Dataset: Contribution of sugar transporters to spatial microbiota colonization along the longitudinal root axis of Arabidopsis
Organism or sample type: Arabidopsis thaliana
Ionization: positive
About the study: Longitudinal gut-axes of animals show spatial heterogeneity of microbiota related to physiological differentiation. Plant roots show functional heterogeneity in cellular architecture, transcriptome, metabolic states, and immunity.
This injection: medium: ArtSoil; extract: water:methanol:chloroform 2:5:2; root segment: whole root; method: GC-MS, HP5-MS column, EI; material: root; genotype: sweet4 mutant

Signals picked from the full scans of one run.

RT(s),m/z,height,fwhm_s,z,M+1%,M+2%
1329,87.0,1.9e3,5,-,-,-
1329,400.0,1.9e3,2,-,-,-
1329,369.1,1.8e4,2,1,39,26
1329,415.1,1.0e4,2,1,38,-
1329,505.2,9.4e3,2,1,35,15
1329,205.1,7.6e3,4,-,-,-
1329,265.0,7.6e3,2,-,-,-
1329,279.0,6.0e3,2,-,-,-
1329,339.0,5.0e3,2,-,-,-
1329,399.0,4.1e3,2,-,-,-
1329,577.2,3.3e3,2,1,43,-
1329,125.1,2.5e3,81,-,-,-
1329,251.0,2.3e3,3,-,-,-
1329,458.9,2.0e3,2,1,46,-
1329,535.0,2.0e3,2,1,46,-
1330,489.1,3.2e3,2,1,51,-
1330,475.0,3.2e3,2,1,43,-
1330,359.1,2.8e3,2,-,-,-
1330,353.1,2.2e3,2,-,-,-
1331,271.1,4.1e3,2,-,-,-
1331,231.1,2.7e3,3,-,-,-
1331,229.0,2.1e3,4,-,-,-
1331,319.1,3.4e3,4,-,-,-
1331,169.0,9.4e3,2,1,21,15
1331,315.1,7.7e3,2,1,28,17
1331,243.1,5.1e3,4,-,-,-
1331,230.1,4.4e3,2,-,-,-
1331,157.0,2.7e3,4,-,-,-
1331,299.1,4.6e3,6,1,28,-
1331,258.0,2.6e3,2,-,-,-
1331,211.0,2.4e3,4,1,21,28
1331,236.1,2.0e3,2,-,-,-
1339,467.4,2.2e3,2,1,40,-
1344,315.1,2.3e3,3,-,-,-
1346,378.2,2.5e3,2,1,37,19
1346,450.2,1.9e3,3,-,-,-
1352,455.4,2.2e3,2,1,47,17
1358,361.1,2.6e3,4,-,-,-
1361,119.0,6.6e3,2,-,-,-
1361,134.0,5.3e3,2,-,-,-
